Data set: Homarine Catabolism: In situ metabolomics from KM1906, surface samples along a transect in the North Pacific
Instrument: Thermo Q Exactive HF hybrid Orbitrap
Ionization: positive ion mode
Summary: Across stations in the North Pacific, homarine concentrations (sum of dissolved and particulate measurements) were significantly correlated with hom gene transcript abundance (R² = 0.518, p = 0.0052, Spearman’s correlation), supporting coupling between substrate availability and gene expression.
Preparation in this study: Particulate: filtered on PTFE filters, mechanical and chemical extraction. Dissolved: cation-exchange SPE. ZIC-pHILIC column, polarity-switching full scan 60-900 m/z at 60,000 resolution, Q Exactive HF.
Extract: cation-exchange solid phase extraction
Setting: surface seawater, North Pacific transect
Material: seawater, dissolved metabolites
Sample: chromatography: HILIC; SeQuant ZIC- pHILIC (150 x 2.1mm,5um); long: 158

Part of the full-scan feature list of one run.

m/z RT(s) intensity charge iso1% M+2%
136.076 508 1.5e4 - - -
232.114 508 1.5e4 - - -
240.069 508 1.5e4 - - -
142.086 508 1.4e4 - - -
420.847 508 1.4e4 - - -
138.028 509 5.8e4 - - -
165.924 509 4.1e4 - - -
86.097 509 3.2e4 - - -
276.128 509 2.8e4 - - -
107.061 509 2.6e4 - - -
196.081 509 2.3e4 - - -
109.076 509 2.2e4 - - -
182.048 509 2.1e4 - - -
230.065 509 1.9e4 - - -
70.041 509 1.8e4 - - -
416.374 509 1.7e4 - - -
124.039 509 1.5e4 - - -
164.982 509 1.5e4 - - -
337.983 510 4.9e4 - - -
144.063 510 2.8e4 - - -
156.038 510 2.8e4 - - -
244.264 510 1.9e4 - - -
98.061 510 1.9e4 - - -
222.950 510 1.7e4 - - -
228.123 510 1.6e4 - - -
105.070 510 1.6e4 - - -
71.069 510 1.6e4 - - -
199.018 511 3.4e4 - - -
142.080 511 3.1e4 - - -
353.936 511 2.5e4 - - -
101.080 511 2.0e4 - - -
155.118 511 1.9e4 - - -
212.165 511 1.7e4 - - -
331.083 512 1.8e4 - - -
71.050 512 1.7e4 - - -
72.045 512 1.6e4 - - -
178.040 513 4.6e4 - - -
148.097 513 4.5e4 - - -
251.223 513 2.4e4 - - -
227.270 513 2.1e4 - - -
132.066 513 1.8e4 - - -
343.154 513 1.8e4 - - -
73.040 513 1.8e4 - - -
115.087 513 1.8e4 - - -
165.139 513 1.5e4 - - -
126.092 514 1.7e4 - - -
179.064 514 1.6e4 - - -
213.077 514 1.6e4 - - -
259.169 514 1.6e4 - - -
273.254 514 1.5e4 - - -
366.373 514 1.4e4 - - -
77.039 515 2.9e4 - - -
93.045 515 2.6e4 - - -
114.055 515 2.3e4 - - -
208.181 515 1.6e4 - - -
236.149 516 6.3e4 - - -
84.081 516 2.2e4 - - -
142.996 516 2.2e4 - - -
128.143 516 2.0e4 - - -
128.071 516 1.8e4 - - -
304.176 516 1.6e4 - - -
60.058 517 4.0e4 - - -
142.080 517 2.2e4 - - -
157.170 517 1.8e4 - - -
145.170 517 1.6e4 - - -
114.067 517 1.4e4 - - -
95.019 518 2.1e4 - - -
147.047 518 1.9e4 - - -
230.175 518 1.4e4 - - -
230.140 519 4.7e4 - - -
180.102 519 2.5e4 - - -
116.053 519 2.1e4 - - -
169.122 519 1.5e4 - - -
294.134 519 1.5e4 - - -
185.165 519 1.5e4 - - -
165.058 519 5.3e4 - - -
354.099 519 2.9e4 - - -
129.102 519 2.0e4 - - -
137.082 519 1.6e4 - - -
243.055 519 1.5e4 - - -
140.034 520 2.7e4 - - -
189.123 520 1.8e4 - - -
198.113 520 1.4e4 - - -
164.092 521 2.6e4 - - -
75.094 521 2.4e4 - - -
102.067 521 1.5e4 - - -
181.122 521 1.5e4 - - -
164.982 521 1.4e4 - - -
173.092 522 2.8e4 - - -
129.066 522 2.4e4 - - -
79.125 522 2.4e4 - - -
202.180 522 2.0e4 - - -
288.290 522 1.9e4 - - -
184.061 522 1.8e4 - - -
110.060 522 1.7e4 - - -
342.107 522 1.7e4 - - -
202.108 522 1.4e4 - - -
162.985 523 2.6e4 - - -
376.117 523 1.7e4 - - -
120.066 524 3.7e4 - - -
204.114 524 1.8e4 - - -
447.347 524 1.7e4 - - -
170.154 525 1.7e4 - - -
229.082 526 4.0e4 - - -
286.117 526 2.3e4 - - -
416.847 526 2.1e4 - - -
213.094 526 2.0e4 - - -
147.081 526 1.7e4 - - -
154.086 526 1.6e4 - - -
107.967 527 3.6e4 - - -
170.100 528 5.5e4 - - -
142.080 528 2.4e4 - - -
143.082 528 1.8e4 - - -
402.884 528 1.8e4 - - -
240.918 529 3.6e4 - - -
280.900 529 1.9e4 - - -
251.985 529 1.5e4 - - -
151.097 529 1.5e4 - - -
230.048 530 5.5e4 - - -
208.128 530 2.9e4 - - -
289.176 530 1.5e4 - - -
217.118 531 3.1e4 - - -
338.870 531 2.4e4 - - -
141.983 531 1.7e4 - - -
136.039 531 1.7e4 - - -
210.930 531 1.6e4 - - -
211.960 531 1.6e4 - - -
181.987 531 1.6e4 - - -
275.928 531 1.5e4 - - -
125.082 531 1.5e4 - - -
246.099 532 1.5e4 - - -
222.950 532 1.5e4 - - -
316.188 533 2.5e4 - - -
98.091 533 2.1e4 - - -
89.060 533 1.6e4 - - -
395.920 533 1.5e4 - - -
124.100 534 4.4e4 - - -
170.154 534 1.9e4 - - -
224.128 534 5.6e4 - - -
300.885 534 4.2e4 - - -
142.080 534 3.1e4 - - -
202.922 534 2.3e4 - - -
122.007 534 1.5e4 - - -
212.033 535 4.1e4 - - -
193.002 535 3.3e4 - - -
322.910 535 2.9e4 - - -
255.021 535 1.9e4 - - -
130.123 535 1.8e4 - - -
203.956 535 1.6e4 - - -
106.075 536 2.0e4 - - -
188.027 537 2.8e4 - - -
213.060 537 2.2e4 - - -
194.103 538 2.9e4 - - -
127.050 539 6.7e4 - - -
99.092 539 1.7e4 - - -
262.144 539 1.5e4 - - -
168.946 540 5.0e4 - - -
166.975 540 2.3e4 - - -
279.903 540 2.3e4 - - -
209.013 540 1.8e4 - - -
430.025 540 1.8e4 - - -
253.080 540 1.6e4 - - -
357.099 540 1.6e4 - - -
198.076 540 1.6e4 - - -
164.982 540 1.6e4 - - -
155.082 541 6.4e4 - - -
378.863 541 2.6e4 - - -
205.947 541 2.3e4 - - -
66.035 541 2.3e4 - - -
211.108 541 1.8e4 - - -
358.877 541 1.5e4 - - -
144.928 542 6.0e4 - - -
137.984 542 3.6e4 - - -
186.197 542 2.1e4 - - -
353.906 542 2.0e4 - - -
224.992 542 1.8e4 - - -
319.055 542 1.7e4 - - -
102.067 542 1.6e4 - - -
113.060 542 1.4e4 - - -
256.059 543 3.2e4 - - -
216.951 543 2.3e4 - - -
294.972 543 2.0e4 - - -
343.154 543 2.0e4 - - -
473.898 543 1.9e4 - - -
98.061 543 1.6e4 - - -
234.918 544 4.6e4 - - -
395.053 544 3.1e4 - - -
168.066 544 2.7e4 - - -
96.958 544 1.8e4 - - -
235.042 544 1.5e4 - - -
356.881 545 5.7e4 - - -
100.040 545 5.1e4 - - -
195.000 545 3.4e4 - - -
162.929 545 2.6e4 - - -
118.050 546 2.4e4 - - -
340.348 546 1.8e4 - - -
556.843 546 1.7e4 - - -
187.144 546 1.6e4 - - -
268.250 546 1.6e4 - - -
130.134 546 1.5e4 - - -
185.165 546 1.4e4 - - -
167.079 548 3.5e4 - - -
266.101 548 2.3e4 - - -
402.885 548 2.0e4 - - -
172.072 548 1.6e4 - - -
136.062 548 1.6e4 - - -
243.207 548 1.6e4 - - -
141.051 549 2.2e4 - - -
152.071 549 2.0e4 - - -
291.068 549 1.5e4 - - -
199.127 549 1.4e4 - - -
195.121 549 4.5e4 - - -
276.895 549 2.8e4 - - -
227.269 549 1.9e4 - - -
209.154 549 1.5e4 - - -
256.118 550 3.2e4 - - -
120.096 550 3.2e4 - - -
209.014 550 1.9e4 - - -
372.089 550 1.8e4 - - -
125.038 550 1.7e4 - - -
476.857 550 1.4e4 - - -
142.080 551 2.4e4 - - -
124.112 551 2.1e4 - - -
108.045 551 1.5e4 - - -
373.095 552 6.9e4 - - -
120.102 552 3.3e4 - - -
247.129 552 3.1e4 - - -
201.092 552 3.0e4 - - -
680.481 552 2.1e4 - - -
243.134 552 1.9e4 - - -
226.211 552 1.5e4 - - -
418.153 553 4.1e4 - - -
475.893 553 1.8e4 - - -
336.862 553 1.6e4 - - -
97.065 553 1.4e4 - - -
198.862 554 4.2e4 - - -
145.097 554 2.4e4 - - -
123.067 554 1.6e4 - - -
104.037 554 1.5e4 - - -
226.108 555 4.0e4 - - -
78.113 555 1.9e4 - - -
137.057 555 1.6e4 - - -
140.904 556 5.1e4 - - -
312.229 556 1.7e4 - - -
285.200 556 1.7e4 - - -
202.108 556 1.6e4 - - -
366.373 556 1.6e4 - - -
98.919 556 1.4e4 - - -
520.356 557 2.7e4 - - -
409.950 557 2.6e4 - - -
122.072 557 1.7e4 - - -
286.117 557 1.7e4 - - -
141.955 558 1.9e4 - - -
219.941 558 1.7e4 - - -
251.223 558 1.6e4 - - -
207.990 558 1.4e4 - - -
307.129 559 2.0e4 - - -
153.091 559 1.8e4 - - -
456.883 559 1.8e4 - - -
73.040 559 1.7e4 - - -
182.027 559 1.7e4 - - -
124.040 559 1.6e4 - - -
225.135 559 1.5e4 - - -
156.984 560 4.1e4 - - -
288.156 560 2.6e4 - - -
407.953 560 2.5e4 - - -
217.118 560 2.3e4 - - -
221.938 560 1.9e4 - - -
725.937 560 1.7e4 - - -
182.081 560 1.6e4 - - -
128.107 560 1.6e4 - - -
343.006 560 1.5e4 - - -
727.933 560 1.5e4 - - -
318.939 560 1.5e4 - - -
136.076 560 1.4e4 - - -
720.020 561 5.4e4 - - -
184.061 561 4.3e4 - - -
116.127 561 1.8e4 - - -
263.952 561 1.8e4 - - -
718.984 561 1.7e4 - - -
356.280 561 1.7e4 - - -
115.958 561 1.4e4 - - -
144.102 562 4.0e4 - - -
720.982 562 2.5e4 - - -
115.051 562 2.2e4 - - -
416.217 562 2.1e4 - - -
209.987 562 1.6e4 - - -
98.061 562 1.4e4 - - -
244.118 563 5.6e4 - - -
717.061 563 5.4e4 - - -
198.011 563 5.3e4 - - -
716.026 563 5.0e4 - - -
709.074 563 3.9e4 - - -
722.017 563 3.4e4 - - -
724.975 563 3.2e4 - - -
254.824 563 3.0e4 - - -
174.994 563 2.4e4 - - -
714.029 563 2.3e4 - - -
158.981 563 2.2e4 - - -
248.164 563 1.6e4 - - -
718.023 563 6.6e4 - - -
148.035 563 5.5e4 - - -
722.979 563 3.3e4 - - -
205.993 563 3.3e4 - - -
220.030 563 2.8e4 - - -
162.076 563 1.9e4 - - -
213.094 563 1.9e4 - - -
251.985 563 1.8e4 - - -
239.128 563 1.7e4 - - -
127.100 563 1.7e4 - - -
148.039 563 1.6e4 - - -
262.144 563 1.6e4 - - -
142.996 563 1.5e4 - - -
257.153 564 6.0e4 - - -
719.059 564 2.4e4 - - -
104.024 564 2.1e4 - - -
216.940 564 1.9e4 - - -
225.010 564 1.8e4 - - -
179.064 564 1.5e4 - - -
231.875 565 2.3e4 - - -
200.008 565 1.9e4 - - -
516.806 565 1.7e4 - - -
97.065 565 1.5e4 - - -
378.906 565 1.5e4 - - -
222.112 566 1.5e4 - - -
349.994 567 5.4e4 - - -
256.821 567 3.9e4 - - -
258.818 567 1.9e4 - - -
351.991 568 3.8e4 - - -
214.943 568 2.7e4 - - -
458.847 568 2.4e4 - - -
68.050 568 1.5e4 - - -
198.149 569 1.8e4 - - -
245.186 569 1.7e4 - - -
129.102 569 1.5e4 - - -
105.034 569 1.4e4 - - -
121.975 570 4.5e4 - - -
294.155 570 2.5e4 - - -
233.872 570 2.2e4 - - -
173.916 570 1.9e4 - - -
144.066 570 1.8e4 - - -
246.099 570 1.5e4 - - -
96.922 571 3.9e4 - - -
182.045 571 1.9e4 - - -
354.994 571 1.4e4 - - -
133.105 572 2.1e4 - - -
123.117 572 1.6e4 - - -
138.907 573 6.8e4 - - -
294.033 574 4.7e4 - - -
157.097 574 1.8e4 - - -
200.859 574 1.8e4 - - -
332.186 574 1.7e4 - - -
182.033 574 1.5e4 - - -
196.865 575 4.2e4 - - -
289.176 575 2.2e4 - - -
145.061 575 1.5e4 - - -
312.872 575 1.4e4 - - -
353.936 576 2.2e4 - - -
166.086 576 2.0e4 - - -
189.950 577 2.5e4 - - -
167.107 577 2.0e4 - - -
436.342 577 2.0e4 - - -
206.103 577 1.5e4 - - -
276.895 578 3.4e4 - - -
133.061 578 1.7e4 - - -
120.941 578 1.6e4 - - -
311.905 578 1.6e4 - - -
284.295 578 1.5e4 - - -
225.134 578 1.5e4 - - -
211.071 578 1.5e4 - - -
198.113 578 1.4e4 - - -
136.062 578 1.4e4 - - -
191.948 579 2.9e4 - - -
285.200 579 1.9e4 - - -
476.857 579 1.6e4 - - -
336.862 580 2.0e4 - - -
109.076 580 2.0e4 - - -
96.033 580 1.9e4 - - -
104.107 581 5.2e4 - - -
60.058 581 3.4e4 - - -
255.021 581 3.4e4 - - -
357.099 581 2.0e4 - - -
137.057 581 1.7e4 - - -
87.064 581 1.6e4 - - -
128.144 581 1.6e4 - - -
73.040 581 1.6e4 - - -
125.082 581 1.6e4 - - -
151.062 582 6.8e4 - - -
241.004 582 1.8e4 - - -
166.065 582 1.7e4 - - -
447.347 582 1.6e4 - - -
102.067 583 1.5e4 - - -
680.481 583 1.5e4 - - -
84.081 583 1.4e4 - - -
114.067 583 1.4e4 - - -
122.081 583 2.3e4 - - -
210.930 583 1.5e4 - - -
127.073 584 5.6e4 - - -
95.019 584 1.9e4 - - -
178.059 584 1.9e4 - - -
